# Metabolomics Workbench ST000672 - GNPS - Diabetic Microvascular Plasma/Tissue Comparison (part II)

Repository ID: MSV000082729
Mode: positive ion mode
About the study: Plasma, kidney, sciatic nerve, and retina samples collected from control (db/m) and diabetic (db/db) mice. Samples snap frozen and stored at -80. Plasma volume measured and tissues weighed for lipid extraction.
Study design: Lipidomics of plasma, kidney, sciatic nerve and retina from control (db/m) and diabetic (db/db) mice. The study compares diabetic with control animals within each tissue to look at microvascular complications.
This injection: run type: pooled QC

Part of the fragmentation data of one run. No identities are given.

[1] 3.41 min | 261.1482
{54.9861, 6.1}, {98.9759, 100.0}, {99.9813, 32.4}, {140.0000, 15.3}, {140.0075, 4.9}, {141.0036, 4.9}, {141.0472, 4.9}, {158.9952, 34.2}, {159.0350, 41.6}, {160.0390, 28.0}, {200.9726, 2.9}, {201.0281, 5.6}, {201.0626, 2.9}, {208.1405, 8.9}, {220.0524, 12.2}

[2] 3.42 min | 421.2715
{88.1173, 5.2}, {143.1565, 39.5}, {154.9283, 10.3}, {169.0278, 53.2}, {198.9594, 23.3}, {256.9610, 13.2}, {257.0018, 100.0}, {275.0139, 9.1}, {289.2514, 9.4}, {300.9890, 16.7}, {325.0465, 19.9}, {326.0474, 29.8}, {338.9665, 73.5}, {338.9913, 15.2}, {361.0441, 20.9}, {385.3597, 21.6}, {403.3344, 16.6}, {421.2766, 86.8}

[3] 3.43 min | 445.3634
{59.0601, 1.8}, {133.1241, 5.5}, {149.0924, 5.8}, {165.0932, 17.6}, {177.0922, 2.4}, {220.9106, 1.8}, {376.0558, 6.9}, {427.3472, 38.1}, {427.3757, 8.6}, {428.2977, 9.8}, {445.3628, 100.0}

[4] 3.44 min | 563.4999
{83.0806, 8.0}, {104.1062, 5.6}, {127.0786, 3.7}, {149.1234, 5.4}, {173.0762, 8.7}, {173.0852, 4.4}, {277.2150, 5.5}, {339.2492, 14.2}, {339.2786, 8.1}, {405.3672, 8.9}, {461.4327, 7.1}, {503.3512, 5.0}, {503.4130, 7.4}, {527.4479, 10.1}, {527.4935, 50.7}, {545.4095, 7.7}, {545.4972, 100.0}, {546.4698, 10.3}

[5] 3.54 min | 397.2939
{59.0631, 33.7}, {88.1127, 43.9}, {102.1338, 7.4}, {155.0323, 50.1}, {173.0368, 100.0}, {276.9365, 24.4}, {279.1711, 6.1}, {285.1575, 18.5}, {285.1696, 18.5}, {323.2295, 13.2}, {337.2458, 13.4}, {338.9729, 6.7}, {379.3582, 7.1}

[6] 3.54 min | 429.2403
{100.1177, 1.5}, {165.0904, 21.4}, {205.1296, 2.2}, {369.0529, 2.0}, {394.3840, 9.1}, {429.2397, 100.0}

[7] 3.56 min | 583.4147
{125.0980, 4.1}, {175.1454, 2.2}, {197.1309, 2.5}, {209.1341, 2.2}, {219.1384, 2.8}, {235.1536, 3.5}, {249.1739, 2.9}, {297.1185, 2.6}, {297.2068, 3.3}, {413.2688, 2.3}, {443.2912, 2.9}, {463.3464, 3.2}, {473.3398, 2.2}, {491.3491, 2.5}, {523.2639, 2.5}, {547.5284, 2.2}, {565.4041, 28.4}, {583.4123, 100.0}

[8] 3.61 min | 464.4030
{74.0984, 36.7}, {88.1144, 6.2}, {137.0998, 3.0}, {149.0266, 2.5}, {165.0918, 100.0}, {171.1385, 5.1}, {205.1187, 2.0}, {341.0135, 3.4}, {391.3452, 4.6}, {423.3280, 8.7}, {429.0880, 7.8}, {429.3735, 77.5}, {447.1010, 3.5}, {447.1269, 2.4}, {447.2892, 16.4}, {447.3831, 2.3}

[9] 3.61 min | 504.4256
{59.0671, 2.3}, {114.0692, 2.5}, {114.0936, 2.6}, {149.0223, 5.8}, {164.0794, 2.5}, {165.0904, 7.9}, {279.1569, 3.7}, {324.2320, 3.3}, {391.2850, 7.7}, {428.3658, 100.0}, {446.3771, 41.7}, {504.4292, 59.2}

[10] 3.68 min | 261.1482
{98.9756, 100.0}, {99.9790, 20.4}, {140.0025, 21.1}, {141.0056, 35.3}, {141.0396, 16.3}, {158.9970, 12.2}, {159.0324, 26.6}, {159.9994, 10.0}, {160.0377, 28.9}, {200.0643, 7.3}, {201.0626, 25.8}, {201.0991, 3.9}, {215.0957, 3.4}, {219.0540, 4.3}, {220.0547, 6.1}, {220.0944, 7.0}, {226.1365, 3.5}, {244.1346, 7.3}

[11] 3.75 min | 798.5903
{149.0234, 17.9}, {167.0336, 5.2}, {184.0726, 4.9}, {261.1490, 2.5}, {279.1593, 7.6}, {391.2843, 100.0}, {408.3139, 3.2}, {780.5500, 14.2}

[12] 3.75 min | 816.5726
{184.0737, 13.4}, {633.4573, 0.5}, {676.4573, 1.4}, {716.4952, 0.5}, {758.5917, 0.8}, {780.5242, 1.5}, {780.5488, 1.9}, {798.5582, 22.7}, {816.5732, 100.0}
